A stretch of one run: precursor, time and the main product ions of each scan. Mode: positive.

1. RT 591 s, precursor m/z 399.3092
strong (>30%): 399.3097
medium (5-30%): 115.9646 116.9721 133.9771 396.4573
weak (<5%): 397.3023

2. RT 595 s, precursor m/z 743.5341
strong (>30%): 184.0732 409.2672 447.2951 505.3381
medium (5-30%): 99.0801 115.0750 117.0916 175.1324 351.2270 380.2461 389.2540 409.7688 438.2910 438.7802 467.3103 496.3315 525.3558 554.8755 603.5316 621.4200 679.4611 737.5006

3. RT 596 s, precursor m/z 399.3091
strong (>30%): 399.3082
medium (5-30%): 115.9645 116.9744 396.4453 397.2935 397.3249

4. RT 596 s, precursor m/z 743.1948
strong (>30%): 117.0922 175.1321 184.0745 186.1252 215.1469 233.1758 380.2459 389.2490 409.2637 438.2914 447.2924 467.3151 496.3332 496.8372 505.3327 525.3555 563.3867 583.3943 621.4182 679.4606 737.4969
medium (5-30%): 680.4669

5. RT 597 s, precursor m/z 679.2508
strong (>30%): 337.1046 365.1359
medium (5-30%): 338.1075 366.1394
weak (<5%): 313.2732 339.1114 367.1405

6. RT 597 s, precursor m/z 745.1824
strong (>30%): 745.1804
medium (5-30%): 117.0914 184.0736 186.1240 233.1752 313.2003 380.2480 389.2494 409.2659 438.2867 438.7940 467.3081 467.8151 496.3328 563.3740 679.4639 737.5058
weak (<5%): 157.1035 505.3310 554.3689 583.3963 621.4193

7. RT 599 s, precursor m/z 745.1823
strong (>30%): 745.1810
medium (5-30%): 117.0928 157.1038 184.0739 380.2449 409.2661 438.2891 438.7906 447.2931 467.3099 496.3311 505.3352 525.3553 563.3750 621.4189 679.4639 737.5005
weak (<5%): 186.1244 313.1978 351.2229 389.2526 554.3741

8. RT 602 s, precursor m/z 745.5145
strong (>30%): 745.5149
medium (5-30%): 117.0901 175.1316 186.1243 380.2450 389.2523 409.2654 409.7707 438.2900 447.2941 467.3091 467.8120 496.3300 505.3371 525.3528 525.8550 554.3707 563.3813 583.3964 621.4162 679.4614 737.5016

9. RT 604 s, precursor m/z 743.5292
strong (>30%): 117.0908 157.1056 175.1329 233.1740 351.2252 380.2511 389.2525 409.2678 409.7679 438.2914 447.2928 467.3133 467.8138 496.3343 505.3399 525.3544 525.8561 554.3762 563.3754 621.4173 679.4583 737.4966

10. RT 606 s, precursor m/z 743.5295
strong (>30%): 117.0917 157.1223 175.1333 186.1257 380.2469 389.2524 409.2684 409.7693 438.2905 438.7915 447.2922 467.3088 467.8082 496.3300 496.8351 505.3328 525.3484 563.3765 583.3968 621.4208 679.4617 737.5056

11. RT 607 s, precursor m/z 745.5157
strong (>30%): 745.5153
medium (5-30%): 117.0915 175.1337 186.1245 233.1761 380.2468 389.2509 409.2694 438.2893 438.7872 447.2934 467.3115 467.8127 496.3327 496.8338 505.3336 525.3503 525.8568 554.3730 621.4144 679.4602 737.5007

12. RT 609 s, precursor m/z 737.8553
strong (>30%): 117.0913 157.1230 175.1328 186.1248 215.1460 233.1740 380.2458 389.2523 409.2699 438.2887 438.7907 447.2939 467.3109 467.8126 496.3332 496.8344 505.3321 525.3522 554.3729 563.3759 621.4236 679.4576

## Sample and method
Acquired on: maXis
Sample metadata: method: C18 RP-UPLC maXis Impact positive mode; run type: blank
Tags: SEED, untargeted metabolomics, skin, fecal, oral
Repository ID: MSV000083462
